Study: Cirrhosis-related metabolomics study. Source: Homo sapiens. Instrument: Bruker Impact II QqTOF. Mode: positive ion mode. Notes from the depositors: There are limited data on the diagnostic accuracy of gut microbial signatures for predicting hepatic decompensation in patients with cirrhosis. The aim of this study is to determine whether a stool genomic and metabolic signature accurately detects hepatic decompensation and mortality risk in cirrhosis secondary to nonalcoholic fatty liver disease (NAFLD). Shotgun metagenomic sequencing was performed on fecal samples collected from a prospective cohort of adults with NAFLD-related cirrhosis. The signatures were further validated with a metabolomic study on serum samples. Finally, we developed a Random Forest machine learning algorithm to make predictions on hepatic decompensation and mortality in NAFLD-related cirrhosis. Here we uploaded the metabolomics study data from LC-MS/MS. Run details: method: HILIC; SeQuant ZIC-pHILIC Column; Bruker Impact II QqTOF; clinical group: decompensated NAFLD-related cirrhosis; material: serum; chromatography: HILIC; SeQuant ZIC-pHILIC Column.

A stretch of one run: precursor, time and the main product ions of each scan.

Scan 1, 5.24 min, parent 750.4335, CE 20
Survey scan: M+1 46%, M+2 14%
mz 299.1389 height 15
mz 301.1180 height 100
mz 302.1209 height 19
mz 750.4337 height 12

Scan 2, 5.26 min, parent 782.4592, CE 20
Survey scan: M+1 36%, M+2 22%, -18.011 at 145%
mz 87.0812 height 5
mz 89.0597 height 9
mz 103.0763 height 6
mz 133.0870 height 9
mz 333.1441 height 100
mz 334.1474 height 22
mz 335.1476 height 5

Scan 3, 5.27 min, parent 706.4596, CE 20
mz 89.0592 height 18
mz 133.0862 height 11
mz 191.1277 height 8
mz 255.1137 height 14
mz 257.1491 height 100
mz 258.1518 height 13
mz 414.3068 height 8

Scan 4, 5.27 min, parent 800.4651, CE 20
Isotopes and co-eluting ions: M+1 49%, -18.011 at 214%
mz 89.0601 height 19
mz 133.0860 height 15
mz 351.1535 height 100
mz 352.1575 height 22

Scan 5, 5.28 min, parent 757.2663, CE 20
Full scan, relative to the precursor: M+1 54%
mz 89.0599 height 10
mz 103.0756 height 4
mz 133.0865 height 6
mz 295.1074 height 11
mz 299.1375 height 17
mz 475.1714 height 100
mz 476.1747 height 11
mz 741.2782 height 4
mz 757.2750 height 32

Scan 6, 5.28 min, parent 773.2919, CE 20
mz 89.0596 height 8
mz 103.0750 height 4
mz 133.0873 height 7
mz 147.1028 height 5
mz 313.1552 height 10
mz 475.1715 height 4
mz 755.2990 height 4
mz 773.3029 height 100

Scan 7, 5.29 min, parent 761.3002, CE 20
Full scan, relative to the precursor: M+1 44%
mz 299.1396 height 17
mz 313.1543 height 5
mz 315.1347 height 33
mz 475.1727 height 100
mz 476.1754 height 22
mz 477.1847 height 9
mz 759.2873 height 46
mz 761.3038 height 44

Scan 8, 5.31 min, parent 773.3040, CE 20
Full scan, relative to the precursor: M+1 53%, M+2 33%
mz 89.0591 height 9
mz 103.0758 height 4
mz 133.0865 height 8
mz 147.1015 height 5
mz 191.1293 height 4
mz 313.1533 height 10
mz 475.1696 height 5
mz 755.2943 height 4
mz 773.3019 height 100

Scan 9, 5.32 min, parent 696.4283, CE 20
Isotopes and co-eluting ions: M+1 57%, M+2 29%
mz 89.0594 height 23
mz 133.0868 height 18
mz 243.1344 height 14
mz 245.1492 height 49
mz 247.1067 height 100
mz 248.1101 height 11
mz 251.1025 height 42
mz 414.3023 height 54
mz 415.3011 height 11
mz 432.3126 height 45
mz 433.3145 height 19
mz 450.3216 height 48
mz 451.3266 height 16

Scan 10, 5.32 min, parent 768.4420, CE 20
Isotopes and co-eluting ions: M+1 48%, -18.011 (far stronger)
mz 89.0596 height 48
mz 103.0753 height 22
mz 117.0906 height 15
mz 133.0865 height 22
mz 177.1131 height 13
mz 301.1180 height 86
mz 302.1022 height 28
mz 315.1341 height 76
mz 316.1371 height 59
mz 317.1436 height 20
mz 319.1286 height 100
mz 320.1316 height 22
mz 750.4258 height 18
mz 768.4373 height 14

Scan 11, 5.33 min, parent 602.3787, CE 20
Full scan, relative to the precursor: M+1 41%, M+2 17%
mz 153.0660 height 100
mz 154.0700 height 6
mz 285.1227 height 7
mz 299.1384 height 33
mz 300.1410 height 6
mz 301.1176 height 11
mz 303.1346 height 7
mz 313.1542 height 5
mz 414.3035 height 7
mz 432.3147 height 4
mz 600.2559 height 16

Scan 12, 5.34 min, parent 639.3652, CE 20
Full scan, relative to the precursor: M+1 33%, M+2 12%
mz 190.0499 height 100
mz 191.0534 height 13
mz 301.1161 height 5
mz 639.3655 height 10

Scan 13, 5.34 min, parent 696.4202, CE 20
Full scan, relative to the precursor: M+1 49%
mz 89.0597 height 16
mz 130.0507 height 7
mz 133.0863 height 13
mz 201.1022 height 12
mz 243.1346 height 20
mz 244.1357 height 7
mz 245.1483 height 47
mz 247.1063 height 100
mz 248.1107 height 14
mz 251.1029 height 28
mz 414.3012 height 53
mz 415.3047 height 15
mz 432.3130 height 44
mz 433.3145 height 16
mz 450.3210 height 38
mz 451.3239 height 11
mz 696.4229 height 14

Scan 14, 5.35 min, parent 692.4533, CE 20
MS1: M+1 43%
mz 89.0596 height 9
mz 103.0764 height 5
mz 130.0495 height 10
mz 133.0873 height 8
mz 147.1036 height 4
mz 243.1335 height 100
mz 244.1364 height 17
mz 245.1492 height 33
mz 247.1082 height 33
mz 414.3008 height 19
mz 432.3119 height 19
mz 450.3209 height 18

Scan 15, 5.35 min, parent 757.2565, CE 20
mz 295.1081 height 10
mz 299.1393 height 13
mz 475.1723 height 100
mz 476.1752 height 10

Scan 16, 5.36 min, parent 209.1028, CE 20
mz 87.0447 height 100

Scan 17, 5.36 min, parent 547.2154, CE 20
mz 255.1128 height 14
mz 299.1381 height 27
mz 300.1402 height 7
mz 301.1178 height 100
mz 302.1213 height 22
mz 414.2990 height 14
mz 415.3047 height 6
mz 432.3134 height 7

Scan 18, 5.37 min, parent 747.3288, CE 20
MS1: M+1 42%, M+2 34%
mz 299.1386 height 45
mz 300.1428 height 9
mz 301.1180 height 100
mz 302.1214 height 10
mz 461.1922 height 6

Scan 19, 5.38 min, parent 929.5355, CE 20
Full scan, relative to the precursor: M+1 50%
mz 478.1982 height 53
mz 479.2013 height 16
mz 480.2140 height 100
mz 481.2188 height 29
mz 482.1923 height 10

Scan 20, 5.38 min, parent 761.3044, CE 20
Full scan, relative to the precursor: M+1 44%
mz 299.1388 height 17
mz 315.1336 height 28
mz 475.1711 height 100
mz 476.1739 height 26
mz 477.1812 height 8
mz 759.2872 height 43
mz 761.3021 height 58

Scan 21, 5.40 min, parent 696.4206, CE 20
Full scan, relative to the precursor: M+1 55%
mz 89.0599 height 6
mz 133.0870 height 4
mz 201.1024 height 8
mz 205.0961 height 7
mz 229.0975 height 6
mz 243.1344 height 13
mz 244.1358 height 5
mz 245.1496 height 27
mz 246.1526 height 5
mz 247.1072 height 100
mz 248.1103 height 14
mz 251.1018 height 7
mz 414.3003 height 42
mz 415.3059 height 12
mz 432.3126 height 42
mz 433.3140 height 10
mz 450.3217 height 35
mz 451.3265 height 9
mz 696.4235 height 12

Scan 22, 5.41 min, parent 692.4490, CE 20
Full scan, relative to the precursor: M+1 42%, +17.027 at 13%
mz 130.0511 height 10
mz 243.1336 height 100
mz 244.1386 height 12
mz 245.1490 height 23
mz 247.1076 height 36
mz 414.3006 height 20
mz 432.3118 height 17
mz 450.3214 height 14

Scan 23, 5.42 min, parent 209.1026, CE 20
mz 87.0448 height 100

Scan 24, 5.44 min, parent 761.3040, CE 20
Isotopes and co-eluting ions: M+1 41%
mz 299.1387 height 17
mz 315.1337 height 20
mz 475.1720 height 100
mz 476.1759 height 23
mz 477.1811 height 6
mz 759.2889 height 36
mz 761.3036 height 56

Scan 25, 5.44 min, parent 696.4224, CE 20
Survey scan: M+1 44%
mz 201.1027 height 8
mz 205.0970 height 7
mz 229.0967 height 6
mz 243.1340 height 8
mz 244.1372 height 4
mz 245.1488 height 10
mz 247.1077 height 100
mz 248.1111 height 17
mz 414.3005 height 41
mz 415.3057 height 13
mz 432.3111 height 33
mz 433.3155 height 11
mz 450.3210 height 32
mz 451.3268 height 9
mz 696.4228 height 14

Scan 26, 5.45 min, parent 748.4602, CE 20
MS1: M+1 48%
mz 299.1387 height 60
mz 300.1416 height 13
mz 301.1177 height 100
mz 302.1214 height 17
mz 461.1927 height 13

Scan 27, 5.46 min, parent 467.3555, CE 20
mz 76.0389 height 6
mz 158.0820 height 5
mz 321.2583 height 4
mz 339.2677 height 13
mz 414.3004 height 100
mz 415.3040 height 31
mz 416.3056 height 5
mz 432.3119 height 45
mz 433.3156 height 12
mz 450.3226 height 23
mz 451.3255 height 7

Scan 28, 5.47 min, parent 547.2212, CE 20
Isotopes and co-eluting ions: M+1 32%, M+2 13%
mz 255.1127 height 10
mz 299.1394 height 51
mz 300.1425 height 11
mz 301.1178 height 100
mz 302.1218 height 21

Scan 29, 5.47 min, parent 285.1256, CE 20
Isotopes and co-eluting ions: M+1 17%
mz 225.0775 height 64
mz 228.0909 height 39
mz 241.0965 height 48
mz 243.1125 height 100
mz 256.1216 height 37
mz 285.1234 height 61

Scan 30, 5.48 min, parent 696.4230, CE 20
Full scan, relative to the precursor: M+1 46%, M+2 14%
mz 201.1026 height 10
mz 205.0974 height 7
mz 229.0966 height 7
mz 247.1079 height 100
mz 248.1108 height 15
mz 414.3006 height 39
mz 415.3054 height 12
mz 432.3111 height 33
mz 433.3160 height 11
mz 450.3223 height 27
mz 451.3262 height 9
mz 696.4220 height 17

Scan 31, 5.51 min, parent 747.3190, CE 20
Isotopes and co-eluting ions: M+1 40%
mz 89.0591 height 4
mz 299.1386 height 99
mz 300.1429 height 17
mz 301.1180 height 100
mz 302.1220 height 12
mz 461.1929 height 55
mz 462.1960 height 15
mz 463.2073 height 9
mz 745.3052 height 8
mz 747.3237 height 22

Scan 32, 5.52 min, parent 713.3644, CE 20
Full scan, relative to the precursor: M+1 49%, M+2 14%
mz 89.0598 height 12
mz 133.0873 height 8
mz 247.1083 height 6
mz 263.1026 height 7
mz 281.1266 height 7
mz 299.1397 height 14
mz 415.2354 height 60
mz 416.2380 height 18
mz 427.2339 height 100
mz 428.2383 height 23
mz 466.1993 height 19
mz 467.2028 height 6
mz 713.3699 height 56

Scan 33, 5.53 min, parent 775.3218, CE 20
mz 89.0594 height 7
mz 103.0757 height 4
mz 133.0873 height 8
mz 299.1383 height 7
mz 313.1540 height 92
mz 314.1595 height 19
mz 463.1724 height 4
mz 475.1717 height 20
mz 476.1762 height 7
mz 755.2928 height 4
mz 757.3040 height 8
mz 773.3043 height 85
mz 775.3181 height 100

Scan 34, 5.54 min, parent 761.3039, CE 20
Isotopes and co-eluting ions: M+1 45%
mz 299.1393 height 13
mz 315.1346 height 6
mz 475.1729 height 100
mz 476.1765 height 25
mz 477.1804 height 5
mz 759.2900 height 34
mz 761.3062 height 43

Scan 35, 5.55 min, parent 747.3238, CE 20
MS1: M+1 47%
mz 89.0593 height 6
mz 299.1388 height 50
mz 300.1435 height 11
mz 301.1185 height 60
mz 302.1215 height 7
mz 461.1933 height 100
mz 462.1964 height 26
mz 463.2058 height 10
mz 745.3084 height 12
mz 747.3256 height 37

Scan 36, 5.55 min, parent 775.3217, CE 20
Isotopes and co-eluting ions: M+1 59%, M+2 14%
mz 89.0601 height 8
mz 133.0867 height 7
mz 299.1412 height 5
mz 313.1543 height 100
mz 314.1584 height 17
mz 463.1699 height 6
mz 475.1712 height 21
mz 476.1758 height 5
mz 757.3124 height 9
mz 759.2961 height 5
mz 773.3016 height 68
mz 775.3216 height 90

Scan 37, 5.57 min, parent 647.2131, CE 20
mz 89.0595 height 25
mz 299.1384 height 24
mz 371.1599 height 24
mz 647.2070 height 100

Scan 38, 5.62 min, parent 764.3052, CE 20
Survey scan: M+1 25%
mz 299.1387 height 25
mz 300.1425 height 9
mz 301.1185 height 7
mz 475.1723 height 100
mz 476.1760 height 53
mz 477.1820 height 15
mz 761.3026 height 36
mz 762.3062 height 41

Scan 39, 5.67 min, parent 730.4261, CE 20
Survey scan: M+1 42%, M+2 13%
mz 89.0594 height 11
mz 130.0510 height 8
mz 133.0873 height 5
mz 184.0723 height 5
mz 265.1176 height 100
mz 266.1196 height 15
mz 412.2855 height 4
mz 430.2946 height 7
mz 448.3056 height 5
mz 466.3163 height 17
mz 467.3217 height 5
mz 730.4278 height 11

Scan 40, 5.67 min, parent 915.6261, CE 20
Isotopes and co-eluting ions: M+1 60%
mz 412.2858 height 9
mz 430.2968 height 22
mz 431.2998 height 6
mz 432.3116 height 6
mz 448.3065 height 28
mz 449.3095 height 7
mz 450.3211 height 7
mz 466.3167 height 100
mz 467.3213 height 25
mz 468.3253 height 5
mz 915.6301 height 27

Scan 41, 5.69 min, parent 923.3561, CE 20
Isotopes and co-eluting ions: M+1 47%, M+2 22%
mz 443.1824 height 5
mz 461.1928 height 63
mz 462.1955 height 19
mz 463.1956 height 7
mz 475.1721 height 22
mz 476.1773 height 5
mz 477.1503 height 7
mz 478.1544 height 3
mz 478.2945 height 4
mz 905.3457 height 12
mz 906.3488 height 6
mz 921.3405 height 12
mz 923.3545 height 100

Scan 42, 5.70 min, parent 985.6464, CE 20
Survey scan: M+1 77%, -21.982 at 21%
mz 466.3155 height 5
mz 520.3413 height 100
mz 521.3441 height 26
mz 522.3548 height 43
mz 523.3614 height 13
mz 524.3690 height 8
mz 985.6490 height 8

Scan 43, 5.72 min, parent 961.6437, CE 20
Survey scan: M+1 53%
mz 466.3167 height 6
mz 494.3237 height 17
mz 495.3278 height 5
mz 496.3406 height 100
mz 497.3450 height 25
mz 498.3494 height 4
mz 961.6421 height 7

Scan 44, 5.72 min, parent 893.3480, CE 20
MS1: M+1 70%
mz 299.1393 height 41
mz 313.1558 height 26
mz 427.2388 height 13
mz 431.1823 height 63
mz 432.1836 height 17
mz 433.1974 height 35
mz 475.1705 height 17
mz 890.4084 height 21
mz 891.3293 height 24
mz 893.3451 height 100

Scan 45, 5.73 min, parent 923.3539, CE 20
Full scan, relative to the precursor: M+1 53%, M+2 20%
mz 443.1826 height 3
mz 461.1921 height 49
mz 462.1960 height 12
mz 463.2017 height 3
mz 475.1713 height 12
mz 476.1744 height 3
mz 477.1501 height 5
mz 478.2960 height 2
mz 905.3428 height 10
mz 906.3475 height 6
mz 921.3400 height 9
mz 923.3533 height 100

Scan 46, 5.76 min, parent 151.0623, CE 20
mz 110.0612 height 38
mz 151.0622 height 100

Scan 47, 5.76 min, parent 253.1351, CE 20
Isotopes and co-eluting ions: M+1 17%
mz 109.0292 height 46
mz 130.0514 height 46
mz 253.1323 height 100

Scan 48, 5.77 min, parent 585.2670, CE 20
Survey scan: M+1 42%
mz 299.1382 height 16
mz 300.1427 height 4
mz 355.2617 height 5
mz 356.2937 height 17
mz 357.2776 height 17
mz 358.2833 height 4
mz 373.2735 height 6
mz 374.3061 height 8
mz 568.3474 height 7
mz 583.2577 height 10
mz 585.2727 height 100

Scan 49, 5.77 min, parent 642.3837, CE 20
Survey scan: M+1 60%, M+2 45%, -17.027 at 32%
mz 204.0858 height 38
mz 381.3145 height 70
mz 397.3092 height 30
mz 399.3258 height 100
mz 413.3023 height 27
mz 415.3191 height 49
mz 417.3367 height 64
mz 431.3172 height 52
mz 432.3202 height 24
mz 433.3312 height 27
mz 449.3255 height 34
mz 459.1346 height 29
mz 477.1504 height 91
mz 478.1541 height 28
mz 557.3496 height 29
mz 575.3608 height 38
mz 593.3693 height 51
mz 611.3728 height 34
mz 625.3579 height 52
mz 629.3910 height 61
mz 642.3829 height 27

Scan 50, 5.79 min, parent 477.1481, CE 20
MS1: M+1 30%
mz 165.0563 height 16
mz 255.1133 height 23
mz 283.1085 height 18
mz 299.1394 height 25
mz 301.1194 height 19
mz 314.1516 height 33
mz 337.2736 height 100
mz 338.2744 height 27
mz 339.2884 height 35
mz 428.2801 height 16
mz 457.1612 height 18
mz 459.1393 height 24
mz 460.2804 height 24
mz 475.1715 height 87
mz 477.1505 height 27

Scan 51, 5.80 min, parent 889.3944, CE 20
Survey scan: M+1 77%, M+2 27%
mz 299.1390 height 19
mz 415.2343 height 11
mz 427.2354 height 45
mz 431.1791 height 13
mz 475.1690 height 11
mz 591.2673 height 69
mz 592.2735 height 17
mz 603.2672 height 100
mz 604.2711 height 40
mz 889.3973 height 100
